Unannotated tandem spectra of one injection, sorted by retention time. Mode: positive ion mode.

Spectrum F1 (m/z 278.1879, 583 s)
90.980: I = 64.44
91.054: I = 72.23
97.007: I = 43.35
117.070: I = 80.02
190.075: I = 36.66
191.083: I = 100.00
218.924: I = 35.56
219.103: I = 54.45
233.131: I = 43.35
234.136: I = 43.35
261.895: I = 46.66

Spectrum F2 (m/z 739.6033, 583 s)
148.985: I = 24.35
166.942: I = 23.05
190.023: I = 18.26
199.087: I = 21.30
200.948: I = 17.82
207.064: I = 18.70
226.947: I = 23.05
255.157: I = 19.57
297.090: I = 17.82
313.030: I = 20.00
327.278: I = 18.70
391.918: I = 20.00
396.785: I = 23.05
406.859: I = 18.26
409.176: I = 19.57
412.775: I = 18.70
419.902: I = 21.30
465.208: I = 19.57
478.743: I = 17.82
498.903: I = 19.13
534.856: I = 19.13
723.744: I = 32.18
728.533: I = 18.26
735.666: I = 20.43
737.495: I = 20.43
737.543: I = 21.30
737.592: I = 19.13
739.603: I = 100.00

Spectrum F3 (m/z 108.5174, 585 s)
99.511: I = 100.00

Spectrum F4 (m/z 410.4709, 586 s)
90.975: I = 19.78
162.904: I = 12.08
163.903: I = 11.54
218.918: I = 5.49
225.055: I = 13.18
226.947: I = 8.79
284.950: I = 8.79
342.775: I = 10.16
344.772: I = 16.21
362.306: I = 6.32
367.090: I = 4.39
373.443: I = 2.20
374.024: I = 5.22
374.254: I = 3.02
390.778: I = 2.75
408.413: I = 14.01
408.469: I = 5.49
410.471: I = 100.00

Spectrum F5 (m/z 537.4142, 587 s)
107.965: I = 9.48
158.854: I = 10.28
190.901: I = 9.48
206.867: I = 9.27
252.867: I = 4.03
276.831: I = 10.69
277.092: I = 5.24
282.823: I = 8.87
283.268: I = 11.49
284.822: I = 12.30
308.827: I = 10.89
336.922: I = 12.30
352.792: I = 15.93
354.305: I = 4.43
371.157: I = 6.05
402.169: I = 10.08
422.803: I = 10.49
423.973: I = 11.90
446.705: I = 8.87
446.806: I = 10.28
452.861: I = 8.26
468.804: I = 8.26
469.855: I = 9.88
487.113: I = 10.28
523.387: I = 7.66
528.041: I = 4.43
537.412: I = 100.00

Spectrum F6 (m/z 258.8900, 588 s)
90.978: I = 100.00
190.040: I = 21.15
190.907: I = 32.69
194.007: I = 29.81
212.880: I = 31.74
217.995: I = 11.06
253.908: I = 15.87

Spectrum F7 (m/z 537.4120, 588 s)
180.959: I = 12.72
184.889: I = 12.14
227.906: I = 13.59
252.876: I = 12.43
254.818: I = 8.38
257.181: I = 17.63
267.095: I = 12.14
276.827: I = 15.03
281.298: I = 15.89
285.269: I = 9.83
322.802: I = 10.11
352.799: I = 15.61
370.789: I = 19.08
400.814: I = 8.96
401.906: I = 9.54
404.717: I = 13.00
420.827: I = 15.89
423.748: I = 8.38
425.895: I = 12.14
440.721: I = 10.69
465.774: I = 14.45
469.377: I = 29.47
472.915: I = 14.45
501.201: I = 7.81
507.272: I = 10.11
535.339: I = 8.96
535.744: I = 10.41
537.416: I = 100.00

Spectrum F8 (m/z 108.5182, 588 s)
107.969: I = 36.57
108.081: I = 100.00

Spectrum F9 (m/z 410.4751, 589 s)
124.042: I = 81.29
132.985: I = 45.34
168.039: I = 100.00
176.059: I = 50.00
186.222: I = 100.00
189.046: I = 65.64
218.927: I = 32.82
224.980: I = 84.42
226.947: I = 46.90
242.939: I = 62.52
250.171: I = 98.44
276.890: I = 67.21
325.052: I = 93.80
344.758: I = 53.13
363.840: I = 84.42
366.982: I = 93.80
383.669: I = 18.76
388.772: I = 50.00
408.754: I = 35.95

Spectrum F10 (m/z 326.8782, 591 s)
87.976: I = 23.29
90.976: I = 100.00
116.976: I = 20.09
158.966: I = 43.85
160.918: I = 23.74
223.995: I = 27.86
233.869: I = 25.56
235.889: I = 23.29
243.891: I = 27.86
253.898: I = 11.41
255.901: I = 18.73
261.909: I = 30.13
263.894: I = 19.63
281.901: I = 32.89
284.806: I = 20.09
284.910: I = 19.18
285.901: I = 7.76
288.829: I = 17.81
293.105: I = 31.05
300.827: I = 16.89
308.907: I = 16.44

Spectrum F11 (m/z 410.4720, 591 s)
105.003: I = 16.97
107.969: I = 18.77
175.953: I = 17.69
186.222: I = 9.75
191.861: I = 4.33
199.171: I = 14.07
208.894: I = 15.88
209.193: I = 19.86
216.923: I = 27.81
226.950: I = 10.11
238.848: I = 13.72
240.910: I = 14.81
243.941: I = 10.47
252.876: I = 15.88
264.974: I = 10.83
273.980: I = 13.35
284.812: I = 13.00
297.838: I = 29.25
355.789: I = 12.63
400.290: I = 19.49
402.042: I = 19.49
410.475: I = 100.00

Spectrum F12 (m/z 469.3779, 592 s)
89.057: I = 59.08
117.088: I = 51.12
156.951: I = 45.46
158.970: I = 43.19
162.906: I = 73.88
163.908: I = 42.04
181.950: I = 25.00
184.888: I = 84.08
196.981: I = 67.04
208.894: I = 38.65
232.900: I = 73.88
262.842: I = 39.77
298.851: I = 45.46
298.878: I = 35.23
302.826: I = 29.54
331.949: I = 32.96
342.775: I = 60.21
344.861: I = 44.31
366.796: I = 44.31
401.798: I = 27.27
407.943: I = 28.42
424.743: I = 59.08
462.703: I = 48.85
466.538: I = 36.35
467.376: I = 35.23
467.537: I = 100.00
467.845: I = 44.31
469.375: I = 45.46

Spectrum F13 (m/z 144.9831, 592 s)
86.064: I = 13.31
97.087: I = 14.04
103.959: I = 28.56
121.966: I = 100.00
122.990: I = 3.94
126.980: I = 14.04
131.032: I = 10.35
131.963: I = 25.37
144.981: I = 89.40

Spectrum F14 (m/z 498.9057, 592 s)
90.977: I = 43.43
111.993: I = 39.48
129.990: I = 28.96
158.967: I = 98.05
184.885: I = 23.68
190.912: I = 22.36
202.895: I = 19.74
216.928: I = 42.11
221.133: I = 28.96
226.955: I = 100.00
227.956: I = 25.00
228.961: I = 15.78
242.837: I = 26.32
246.937: I = 26.32
252.908: I = 26.32
259.011: I = 26.32
264.857: I = 31.57
280.894: I = 26.32
287.156: I = 36.18
296.940: I = 25.66
297.992: I = 29.61
302.170: I = 31.57
320.866: I = 14.48
371.165: I = 21.72
454.763: I = 23.68
456.842: I = 28.96
496.345: I = 41.46
496.380: I = 21.06

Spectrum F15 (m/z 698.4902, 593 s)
99.113: I = 92.19
115.111: I = 79.69
140.069: I = 87.50
158.968: I = 65.62
185.131: I = 82.81
190.021: I = 78.12
211.100: I = 78.12
229.141: I = 79.69
239.032: I = 68.75
279.211: I = 89.06
284.286: I = 100.00
289.238: I = 65.62
294.939: I = 71.88
311.211: I = 62.50
314.308: I = 75.00
320.823: I = 65.62
352.833: I = 79.69
362.927: I = 62.50
412.961: I = 84.38
426.733: I = 79.69
428.743: I = 62.50
432.799: I = 64.06
446.702: I = 79.69
552.638: I = 71.88
561.812: I = 70.31
695.992: I = 87.50
696.526: I = 64.06
698.487: I = 89.06

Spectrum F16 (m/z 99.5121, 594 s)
74.870: I = 8.53
77.302: I = 18.48
97.008: I = 30.81
99.511: I = 100.00

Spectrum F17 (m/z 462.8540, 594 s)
90.975: I = 100.00
158.962: I = 51.81
158.990: I = 49.10
179.209: I = 14.28
183.210: I = 35.72
190.926: I = 30.35
206.873: I = 27.69
226.952: I = 61.62
227.960: I = 45.53
228.952: I = 16.97
256.955: I = 61.62
258.819: I = 11.61
261.140: I = 31.25
324.161: I = 38.40
326.876: I = 22.33
443.225: I = 41.06

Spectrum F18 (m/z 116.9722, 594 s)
98.820: I = 48.48
100.244: I = 100.00

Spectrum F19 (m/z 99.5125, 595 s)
98.012: I = 100.00
99.510: I = 72.95

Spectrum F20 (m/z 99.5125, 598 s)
79.020: I = 28.86
88.004: I = 35.72
88.024: I = 75.05
89.001: I = 15.55
89.023: I = 7.78
97.010: I = 100.00
97.028: I = 89.36
98.007: I = 46.68

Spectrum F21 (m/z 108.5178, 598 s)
74.940: I = 6.06
86.008: I = 7.44
87.003: I = 8.18
88.007: I = 5.84
88.035: I = 5.95
89.006: I = 5.84
94.946: I = 6.27
97.008: I = 19.87
98.013: I = 100.00
99.018: I = 7.54
100.012: I = 8.18
101.006: I = 7.23
104.033: I = 7.54
106.015: I = 6.48

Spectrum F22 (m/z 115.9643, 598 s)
74.937: I = 16.48
97.986: I = 11.54
98.961: I = 19.23
106.122: I = 17.58
107.946: I = 14.28
115.966: I = 100.00

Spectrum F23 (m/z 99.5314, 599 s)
79.017: I = 22.33
87.002: I = 34.81
88.005: I = 28.56
88.023: I = 100.00
89.000: I = 33.94
91.009: I = 21.42
96.007: I = 19.04
97.009: I = 91.06
97.030: I = 63.96
98.007: I = 39.89

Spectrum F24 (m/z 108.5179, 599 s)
81.938: I = 8.78
86.008: I = 18.98
87.004: I = 62.06
89.954: I = 10.20
90.949: I = 63.48
91.962: I = 5.95
95.012: I = 17.29
96.011: I = 19.82
98.013: I = 100.00
99.016: I = 14.73
100.009: I = 20.96
100.095: I = 5.67
101.008: I = 14.45
101.032: I = 9.35
103.944: I = 13.32
105.017: I = 13.04

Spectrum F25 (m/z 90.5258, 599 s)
79.017: I = 30.98
88.002: I = 25.54
88.021: I = 100.00

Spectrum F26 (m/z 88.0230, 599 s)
79.018: I = 100.00
86.008: I = 26.46

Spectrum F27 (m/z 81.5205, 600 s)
79.019: I = 100.00

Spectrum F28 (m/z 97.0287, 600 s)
86.005: I = 48.14
87.003: I = 100.00
89.002: I = 63.87
97.026: I = 57.42

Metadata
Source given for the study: Homo sapiens
MS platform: maXis
Preparation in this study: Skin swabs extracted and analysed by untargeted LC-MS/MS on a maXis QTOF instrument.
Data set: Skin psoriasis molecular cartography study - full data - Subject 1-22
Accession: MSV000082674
